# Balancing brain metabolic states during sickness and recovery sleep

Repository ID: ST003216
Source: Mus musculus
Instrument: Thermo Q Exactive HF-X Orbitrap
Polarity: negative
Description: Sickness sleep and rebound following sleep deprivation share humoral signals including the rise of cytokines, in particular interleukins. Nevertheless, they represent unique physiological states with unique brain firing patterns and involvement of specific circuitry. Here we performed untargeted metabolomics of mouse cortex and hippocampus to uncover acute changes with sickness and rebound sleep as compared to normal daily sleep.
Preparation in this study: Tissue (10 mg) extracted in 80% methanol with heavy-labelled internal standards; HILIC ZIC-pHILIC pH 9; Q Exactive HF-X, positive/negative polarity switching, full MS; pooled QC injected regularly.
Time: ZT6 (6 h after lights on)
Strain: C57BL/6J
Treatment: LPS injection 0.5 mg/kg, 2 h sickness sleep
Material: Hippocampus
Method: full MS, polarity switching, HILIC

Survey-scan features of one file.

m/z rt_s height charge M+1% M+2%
93.0012 580 8.6e5 - - -
429.0577 580 4.9e5 - - -
580.0462 580 3.4e5 - - -
143.1076 581 3.4e6 - - -
154.0620 581 1.5e6 1 9 -
258.0382 581 1.4e6 1 6 -
338.9883 581 1.3e6 1 6 -
103.0399 581 9.2e5 - - -
409.1127 581 3.4e5 - - -
398.9551 581 3.3e5 - - -
174.9467 581 3.1e5 - - -
195.1249 581 3.1e5 - - -
78.9590 582 3.0e6 - - -
268.9158 582 4.7e5 - - -
171.0410 582 3.5e5 - - -
261.0966 582 3.1e5 - - -
317.0276 583 1.3e6 1 6 -
85.0294 583 7.3e5 - - -
147.0261 583 6.0e5 - - -
251.0034 583 5.4e5 - - -
147.0150 583 5.2e5 - - -
628.0563 583 3.5e5 - - -
147.0255 583 2.9e5 - - -
302.5333 584 2.3e6 2 19 -
259.0222 584 1.1e6 1 9 -
116.9284 584 9.5e5 - - -
275.1248 584 9.0e5 1 11 -
328.9806 584 6.2e5 - - -
80.9746 586 1.6e6 - - -
247.0306 586 9.0e5 - - -
253.0498 586 7.2e5 - - -
67.3431 586 5.9e5 - - -
172.0250 586 4.9e5 - - -
67.3437 586 3.8e5 - - -
210.0284 587 2.4e6 1 5 -
273.0380 587 1.1e6 1 9 -
156.0301 587 9.9e5 - - -
121.0293 588 4.0e6 - - -
613.1401 588 1.6e6 1 22 6
212.5073 588 9.0e5 - - -
194.9056 588 7.6e5 - - -
230.1144 588 5.7e5 1 11 -
280.1035 588 4.2e5 - - -
177.0403 588 3.0e5 - - -
382.1353 588 2.9e5 - - -
78.9590 589 3.3e6 - - -
239.0342 589 1.9e6 1 7 3
448.0039 589 8.5e5 1 9 -
601.9865 589 4.2e5 - - -
346.0556 590 2.6e6 1 12 -
503.9995 590 1.5e6 1 9 -
207.0145 590 1.3e6 - - -
853.0526 590 7.7e5 1 21 -
87.0451 591 3.3e6 - - -
134.0471 591 3.1e6 1 5 -
156.0301 591 9.3e5 - - -
774.0702 591 6.3e5 1 23 -
290.9675 591 5.4e5 - - -
106.5066 591 5.3e5 - - -
106.5078 591 4.5e5 - - -
157.1232 592 4.6e6 - - -
143.1075 592 3.1e6 - - -
243.0273 592 1.7e6 - - -
173.0161 592 1.4e6 2 13 -
89.0243 592 1.2e6 - - -
233.0777 592 4.8e5 - - -
589.0231 592 4.1e5 - - -
170.9968 592 3.6e5 - - -
145.0141 593 4.5e6 1 5 -
101.0243 593 1.7e6 1 3 -
207.0144 593 1.1e6 1 11 -
488.0587 593 8.2e5 - - -
303.0126 593 5.2e5 - - -
217.9889 593 4.3e5 - - -
340.9974 593 3.5e5 - - -
281.0307 595 4.3e6 1 5 -
229.0116 595 2.5e6 - - -
445.0165 596 1.1e6 - - -
219.9780 596 7.3e5 - - -
259.9703 596 5.1e5 - - -
297.9552 596 4.9e5 - - -
377.9215 596 3.3e5 - - -
379.0074 596 3.0e5 - - -
196.8946 597 3.4e6 - - -
98.9737 597 8.8e5 - - -
335.9654 597 8.7e5 - - -
101.0606 598 4.0e6 - - -
457.8879 598 5.7e5 - - -
672.9387 598 4.2e5 - - -
531.9194 599 7.0e5 - - -
433.9422 599 4.8e5 - - -
158.9251 600 2.9e6 - - -
133.0140 601 2.1e6 - - -
179.0362 601 8.3e5 - - -
80.9632 601 6.0e5 - - -
629.8966 601 5.1e5 - - -
93.0345 602 3.9e6 - - -
158.9252 602 3.5e6 - - -
143.1075 602 3.3e6 - - -
87.0086 602 2.1e6 - - -
